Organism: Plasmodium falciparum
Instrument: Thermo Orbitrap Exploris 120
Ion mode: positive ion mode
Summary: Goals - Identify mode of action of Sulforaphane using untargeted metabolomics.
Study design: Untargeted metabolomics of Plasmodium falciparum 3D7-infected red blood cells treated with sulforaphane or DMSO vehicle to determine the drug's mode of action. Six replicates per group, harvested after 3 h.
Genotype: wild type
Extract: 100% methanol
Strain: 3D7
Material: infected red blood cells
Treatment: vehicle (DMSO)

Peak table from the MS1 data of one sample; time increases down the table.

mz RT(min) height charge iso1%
702.843 2.73 7.5e5 - -
851.388 2.73 7.3e5 - -
695.773 2.75 2.3e6 - -
700.330 2.75 2.2e6 - -
636.704 2.75 2.1e6 - -
640.406 2.75 2.0e6 - -
714.895 2.75 2.0e6 - -
702.543 2.75 1.8e6 - -
641.406 2.75 1.8e6 - -
685.432 2.75 1.8e6 3 162
798.601 2.75 1.6e6 - -
752.471 2.75 1.5e6 - -
689.636 2.75 1.5e6 - -
690.881 2.75 1.4e6 - -
646.297 2.75 1.2e6 - -
706.591 2.75 1.1e6 - -
785.491 2.75 1.1e6 - -
722.561 2.75 1.1e6 - -
680.532 2.76 2.1e6 - -
618.792 2.76 1.8e6 - -
623.395 2.76 1.7e6 - -
739.465 2.76 1.7e6 - -
698.039 2.76 1.5e6 - -
666.422 2.76 1.3e6 - -
757.974 2.76 1.1e6 - -
203.081 2.76 1.1e6 - -
623.596 2.76 1.1e6 - -
729.905 2.76 9.2e5 - -
752.849 2.76 8.8e5 - -
627.698 2.78 2.2e6 - -
715.117 2.78 2.2e6 - -
640.588 2.78 2.1e6 - -
650.012 2.78 1.8e6 - -
729.681 2.78 1.8e6 - -
724.678 2.78 1.7e6 - -
671.314 2.78 1.5e6 - -
769.038 2.78 1.2e6 - -
759.143 2.78 1.2e6 - -
758.352 2.78 8.5e5 - -
675.926 2.79 2.3e6 - -
768.589 2.79 1.9e6 - -
698.140 2.79 1.8e6 - -
640.314 2.79 1.6e6 - -
663.319 2.79 1.6e6 - -
675.648 2.79 1.5e6 - -
741.592 2.79 1.3e6 - -
793.557 2.79 1.2e6 - -
739.688 2.79 1.2e6 - -
656.507 2.81 2.2e6 - -
641.106 2.81 2.1e6 - -
648.319 2.81 1.8e6 - -
681.097 2.81 1.7e6 - -
761.552 2.81 1.5e6 - -
626.953 2.81 1.4e6 - -
656.690 2.81 1.1e6 - -
627.397 2.81 8.4e5 - -
651.301 2.82 2.3e6 3 69
644.408 2.82 1.8e6 - -
747.219 2.82 1.4e6 - -
698.340 2.82 1.4e6 - -
694.038 2.82 1.2e6 - -
758.525 2.82 1.1e6 - -
711.548 2.82 1.0e6 - -
680.330 2.82 9.4e5 - -
690.212 2.82 9.4e5 - -
690.563 2.82 8.9e5 - -
719.674 2.82 7.3e5 - -
729.569 2.84 1.8e6 - -
695.661 2.84 1.7e6 - -
829.643 2.84 1.7e6 - -
184.073 2.84 1.5e6 - -
791.245 2.84 1.3e6 - -
624.395 2.84 1.3e6 - -
664.602 2.84 1.1e6 - -
724.455 2.84 1.1e6 - -
728.559 2.84 6.8e5 - -
611.185 2.84 6.7e5 - -
685.878 2.86 2.3e6 - -
705.334 2.86 2.2e6 - -
648.502 2.86 1.8e6 - -
807.505 2.86 1.7e6 - -
758.225 2.86 1.6e6 - -
660.326 2.86 1.2e6 - -
763.728 2.86 9.9e5 - -
751.548 2.86 8.4e5 - -
725.532 2.86 7.7e5 - -
671.424 2.87 2.2e6 - -
656.081 2.87 1.9e6 - -
636.804 2.87 1.9e6 - -
627.497 2.87 1.5e6 - -
640.497 2.87 1.4e6 - -
857.534 2.87 1.3e6 - -
802.378 2.87 1.3e6 - -
702.563 2.87 1.2e6 - -
761.647 2.87 9.2e5 - -
652.503 2.87 8.0e5 - -
792.575 2.87 7.7e5 - -
706.945 2.89 1.6e6 - -
624.213 2.89 1.4e6 - -
632.300 2.89 1.1e6 - -
